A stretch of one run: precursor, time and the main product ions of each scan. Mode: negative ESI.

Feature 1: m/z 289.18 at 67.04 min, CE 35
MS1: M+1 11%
strong (>30%): 271.2686
weak (<5%): 273.2217

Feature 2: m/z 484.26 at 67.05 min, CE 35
strong (>30%): 424.3376 448.1928
medium (5-30%): 441.2452 449.2561
weak (<5%): 141.8736 199.0397 303.3623 312.8833 327.2774 357.1346 378.3960 388.4186 391.3205 404.8804 417.0336 429.2660 438.2082 446.3092 466.0202 467.0329

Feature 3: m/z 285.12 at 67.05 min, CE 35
strong (>30%): 241.2792 267.2249
medium (5-30%): 223.2556 225.1747 227.2090 249.1792 268.1287 269.2862
weak (<5%): 112.9044 153.0227 155.0204 169.0674 171.0377 190.9895 192.9885 196.9372 201.1543 219.0555 226.1154 246.9937 248.0554 250.1628 257.1449

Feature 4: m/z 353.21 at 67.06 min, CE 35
strong (>30%): 335.1970
medium (5-30%): 259.1888 309.3460 315.9889 317.1987 337.2772
weak (<5%): 161.1294 167.1139 169.0723 173.1564 190.8450 227.0928 229.0656 241.1161 257.2971 269.0625 273.1512 281.0547 295.3369 297.1992 306.8803 317.9661 319.2137 321.3534 335.8445 338.3475

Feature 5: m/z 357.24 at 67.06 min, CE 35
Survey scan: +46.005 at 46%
strong (>30%): 339.2780
medium (5-30%): 311.0993 313.2188 323.2715 341.3193
weak (<5%): 127.9870 158.1204 171.0451 187.1594 234.9960 255.1404 279.1322 283.3114 285.3163 292.2048 299.0123 303.3635 311.8184 319.0787 320.3088 321.1161 326.4048 337.3984 340.2805 342.2880

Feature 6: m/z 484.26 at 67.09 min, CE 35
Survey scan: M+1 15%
strong (>30%): 424.3567 448.1851
medium (5-30%): 449.3652
weak (<5%): 202.8283 222.8566 245.0559 255.8155 292.2122 348.9689 363.9868 427.2982 428.6552 430.3976 438.0321 439.1895 440.2834 440.8924 446.2697 462.5283 466.3721 467.9516

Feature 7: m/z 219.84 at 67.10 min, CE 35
strong (>30%): 201.8138
medium (5-30%): 191.0358 204.9844
weak (<5%): 95.0678 147.0949 161.8940 173.1341 174.2086 177.0859 183.0505 183.9402 184.9340 203.0611 204.0457

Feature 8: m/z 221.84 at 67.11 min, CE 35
strong (>30%): 203.8276
medium (5-30%): 143.0318 179.1754 203.1232 205.0111
weak (<5%): 110.0359 120.0167 131.9674 149.1664 151.0646 159.1426 164.1376 164.9064 174.8222 177.0865 182.9447 186.0628 193.0869 202.0521 216.9127

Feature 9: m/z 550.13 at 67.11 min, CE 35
strong (>30%): 454.1871 514.0987
medium (5-30%): 201.7615 219.9323 257.9734 286.2893 288.2000 380.9291 385.9421 395.7030 440.5382 460.3955 506.5452 532.0002 532.7192
weak (<5%): 257.1557 349.9268 473.8617 507.5136 535.3393

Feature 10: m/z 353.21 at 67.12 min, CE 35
strong (>30%): 335.2376
medium (5-30%): 259.2820 283.1322 307.2290 309.3068 316.0952 316.9794 336.2371 337.3504
weak (<5%): 152.8973 177.2187 182.9869 197.0967 201.1609 225.2205 241.0284 245.2536 257.2170 267.3193 271.1538 273.2930 273.9955 280.9589 285.1660 295.1182 310.0915 315.2167 325.0493

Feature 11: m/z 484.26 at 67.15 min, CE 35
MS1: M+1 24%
strong (>30%): 424.3585 448.1822
medium (5-30%): 438.1040 449.1633
weak (<5%): 258.9268 320.1818 336.0878 348.1965 358.0951 390.2476 392.3208 421.9940 427.0371 440.3951 441.3910 465.8638 467.0893 468.3570 480.3342

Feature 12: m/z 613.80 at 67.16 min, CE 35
strong (>30%): 419.0869 477.4541 505.4002 545.8626 555.3271 567.5120 572.7736 574.8220 577.6860
medium (5-30%): 273.8409 311.3642 331.1592 333.1956 378.9042 384.0444 429.2066 484.3743 510.5380 552.0068 569.7141 594.1617 595.4797 596.8120

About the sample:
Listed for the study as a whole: food metagenome, blank sample
Acquired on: LTQ-FT (Thermo Fisher Scientific)
Run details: food: Liquid milk; organism: food metagenome
Dataset: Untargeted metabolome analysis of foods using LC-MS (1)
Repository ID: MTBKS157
